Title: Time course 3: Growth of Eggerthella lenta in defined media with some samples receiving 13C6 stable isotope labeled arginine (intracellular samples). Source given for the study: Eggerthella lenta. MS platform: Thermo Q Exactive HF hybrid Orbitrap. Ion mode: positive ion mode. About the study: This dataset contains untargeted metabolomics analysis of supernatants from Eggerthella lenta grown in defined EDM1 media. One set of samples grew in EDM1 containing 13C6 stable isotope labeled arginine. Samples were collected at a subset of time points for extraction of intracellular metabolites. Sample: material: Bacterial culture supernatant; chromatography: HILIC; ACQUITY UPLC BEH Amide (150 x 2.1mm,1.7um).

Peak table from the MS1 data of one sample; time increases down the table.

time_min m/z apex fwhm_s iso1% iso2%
5.65 199.181 2.1e5 310 - -
5.65 215.081 8.7e4 7 - -
5.65 214.122 7.7e4 11 - -
5.65 217.098 7.2e4 19 - -
5.65 99.014 6.1e4 4 - -
5.65 216.160 5.2e4 5 - -
5.65 135.114 4.6e4 3 - -
5.67 127.123 4.2e5 4 - -
5.67 60.064 3.6e5 18 - -
5.67 214.112 2.7e5 8 - -
5.67 131.095 2.5e5 4 - -
5.67 84.081 2.5e5 6 - -
5.67 214.064 1.4e5 9 - -
5.67 196.184 9.9e4 8 - -
5.67 584.357 7.3e4 3 - -
5.67 196.188 5.9e4 11 - -
5.67 562.344 5.1e4 14 - -
5.67 213.974 4.7e4 31 - -
5.68 214.119 1.4e5 5 - -
5.68 77.037 9.7e4 14 - -
5.68 231.103 7.0e4 21 - -
5.69 77.039 6.7e5 11 - -
5.69 185.165 3.8e5 4 10 -
5.70 198.177 2.3e5 4 - -
5.70 214.060 8.2e4 6 - -
5.70 419.316 7.7e4 81 - -
5.71 75.100 7.0e5 3 - -
5.71 196.153 6.9e4 4 - -
5.71 214.977 6.9e4 7 - -
5.71 213.208 6.5e4 6 - -
5.71 196.180 1.9e5 13 - -
5.72 198.160 4.7e4 22 - -
5.74 75.100 7.2e5 3 - -
5.74 112.051 1.5e5 4 - -
5.74 197.167 6.7e4 6 - -
5.75 241.204 3.8e5 5 27 -
5.75 214.035 2.1e5 4 - -
5.75 196.150 5.1e4 9 - -
5.76 74.094 1.2e5 10 - -
5.76 606.370 5.5e4 45 - -
5.76 99.014 5.3e4 7 - -
5.77 77.039 6.4e5 10 - -
5.77 60.045 5.3e5 10 5 -
5.77 236.074 1.1e5 181 - -
5.78 115.087 3.5e5 6 - -
5.78 150.058 1.2e5 60 - -
5.78 130.159 1.2e5 28 - -
5.78 258.127 8.0e4 35 - -
5.78 196.119 6.8e4 29 - -
5.78 182.995 6.6e4 7 - -
5.78 157.097 4.6e4 29 - -
5.79 92.037 3.5e5 18 7 -
5.79 214.070 3.5e5 3 - -
5.79 198.177 2.7e5 9 - -
5.79 120.104 1.9e5 85 - -
5.79 60.058 1.2e5 9 - -
5.79 197.168 1.1e5 8 - -
5.79 196.184 9.1e4 2 - -
5.79 76.039 7.4e4 32 - -
5.79 214.056 7.2e4 7 - -
5.80 231.130 6.7e4 13 - -
5.80 152.071 2.4e5 4 - -
5.80 134.060 9.2e4 3 - -
5.80 214.204 4.8e4 5 - -
5.82 214.052 8.3e4 6 - -
5.82 200.074 4.8e4 26 - -
5.83 60.064 3.4e5 5 - -
5.84 86.096 6.9e5 3 - -
5.85 214.035 2.1e5 3 - -
5.85 142.004 1.8e5 29 - -
5.85 196.153 8.2e4 13 - -
5.85 113.071 7.2e4 5 - -
5.85 196.222 6.2e4 18 - -
5.87 72.081 7.0e5 11 - -
5.87 74.100 9.0e4 7 - -
5.87 93.074 7.3e4 8 - -
5.88 151.087 1.5e5 3 - -
5.89 235.119 3.6e5 4 - -
5.89 98.512 3.6e5 13 - -
5.89 198.196 7.4e4 4 - -
5.90 86.096 8.2e5 6 - -
5.90 213.213 1.5e5 12 - -
5.90 196.183 8.4e4 21 - -
5.90 214.127 6.1e4 7 - -
5.91 228.098 2.4e5 4 - -
5.91 214.972 1.6e5 13 - -
5.91 158.165 1.2e5 71 - -
5.92 214.122 1.2e5 12 - -
5.93 214.055 8.7e4 11 - -
5.93 217.098 6.7e4 17 - -
5.93 214.132 5.3e4 10 - -
5.95 154.109 6.1e5 4 - -
5.95 214.067 2.5e5 10 - -
5.95 198.195 7.4e4 4 - -
5.95 214.204 4.6e4 5 - -
5.96 197.168 9.2e4 9 - -
5.97 77.039 6.6e5 11 8 -
5.97 172.119 4.9e5 3 - -
5.97 215.104 1.2e5 30 - -
5.97 240.207 6.4e4 40 - -
5.98 196.180 1.9e5 39 - -
5.98 159.149 6.4e4 11 - -
5.99 198.196 7.7e4 9 - -
6.00 231.130 6.3e4 6 - -
6.01 70.065 4.7e5 14 - -
6.01 214.150 2.3e5 8 - -
6.02 73.076 3.6e5 34 - -
6.04 214.126 6.9e4 7 - -
6.05 90.091 2.7e5 4 - -
6.05 107.070 1.1e5 106 - -
6.05 114.055 8.1e4 39 - -
6.05 214.046 4.7e4 17 - -
6.06 132.113 3.0e5 3 - -
6.06 197.168 9.8e4 6 - -
6.06 265.177 8.2e4 21 - -
6.06 214.129 6.3e4 10 - -
6.07 215.105 1.0e5 3 - -
6.07 314.850 9.1e4 87 - -
6.07 214.057 8.2e4 3 - -
6.07 233.122 7.1e4 35 - -
6.10 198.177 2.8e5 18 - -
6.10 196.160 2.4e5 43 - -
6.10 231.103 6.5e4 14 - -
6.10 214.204 5.3e4 8 - -
6.11 130.098 5.2e5 7 - -
6.11 235.119 1.0e5 4 - -
6.12 77.039 7.2e5 4 - -
6.12 73.076 2.9e5 3 - -
6.12 158.019 4.7e4 7 - -
6.15 140.090 6.7e5 3 - -
6.15 213.208 9.3e4 8 - -
6.16 86.096 8.2e5 10 - -
6.16 214.074 5.2e5 56 7 -
6.16 60.064 3.3e5 8 - -
6.16 133.105 1.8e5 74 - -
6.16 214.060 9.2e4 13 - -
6.16 196.121 6.5e4 3 - -
6.16 245.187 5.8e4 4 - -
6.16 78.042 4.9e4 13 - -
6.16 200.074 4.7e4 13 - -
6.17 98.071 6.2e5 3 - -
6.17 215.105 1.0e5 7 - -
6.18 214.109 4.2e5 21 - -
6.18 214.145 3.2e5 21 - -
6.18 117.079 1.5e5 3 - -
6.18 221.093 1.1e5 4 - -
6.18 233.122 6.1e4 41 - -
6.19 269.088 5.3e5 4 13 -
6.19 73.076 3.2e5 8 - -
6.19 314.146 9.0e4 4 - -
6.19 195.123 5.5e4 5 - -
6.20 61.053 2.7e5 3 - -
6.20 328.137 1.2e5 3 - -
6.20 291.070 1.0e5 3 - -
6.20 369.013 5.1e4 3 - -
6.23 214.138 7.2e4 12 - -
6.24 214.063 1.3e5 8 - -
6.25 88.095 1.5e5 53 - -
6.25 125.107 1.2e5 28 - -
6.25 220.170 6.2e4 98 - -
6.26 207.113 6.8e5 4 11 -
6.26 214.148 3.3e5 13 12 -
6.27 221.093 1.7e5 4 - -
6.27 93.074 6.6e4 9 - -
6.27 214.153 4.9e4 3 - -
6.28 72.081 7.3e5 13 - -
6.28 77.039 6.9e5 4 8 -
6.28 60.064 2.8e5 4 - -
6.28 198.177 2.6e5 5 - -
6.28 76.076 1.8e5 3 - -
6.28 142.004 1.7e5 12 - -
6.28 103.956 1.7e5 23 - -
6.28 213.207 7.6e4 3 - -
6.28 214.050 7.4e4 4 - -
6.28 214.206 5.9e4 13 - -
6.29 215.104 1.0e5 11 - -
6.29 196.184 7.0e4 13 - -
6.29 117.074 6.3e4 25 - -
6.29 200.074 4.6e4 17 - -
6.31 86.097 6.5e5 2 - -
6.31 214.035 2.0e5 11 - -
6.31 239.149 5.2e4 26 - -
6.32 102.128 3.6e5 11 - -
6.32 215.105 1.2e5 7 - -
6.32 197.168 8.7e4 21 - -
6.32 214.053 6.9e4 8 - -
6.33 60.045 2.7e5 4 - -
6.33 196.180 2.0e5 13 - -
6.33 196.155 8.7e4 18 - -
6.33 198.195 7.5e4 4 - -
6.33 231.130 6.3e4 24 - -
6.33 158.035 4.8e4 9 - -
6.34 223.054 5.7e4 22 - -
6.35 116.071 8.3e5 5 - -
6.36 60.056 4.0e5 2 - -
6.36 146.118 2.0e5 4 - -
6.36 270.155 6.3e4 4 - -
6.37 73.076 3.9e5 5 - -
6.37 198.177 2.4e5 6 - -
6.37 209.946 5.0e4 18 - -
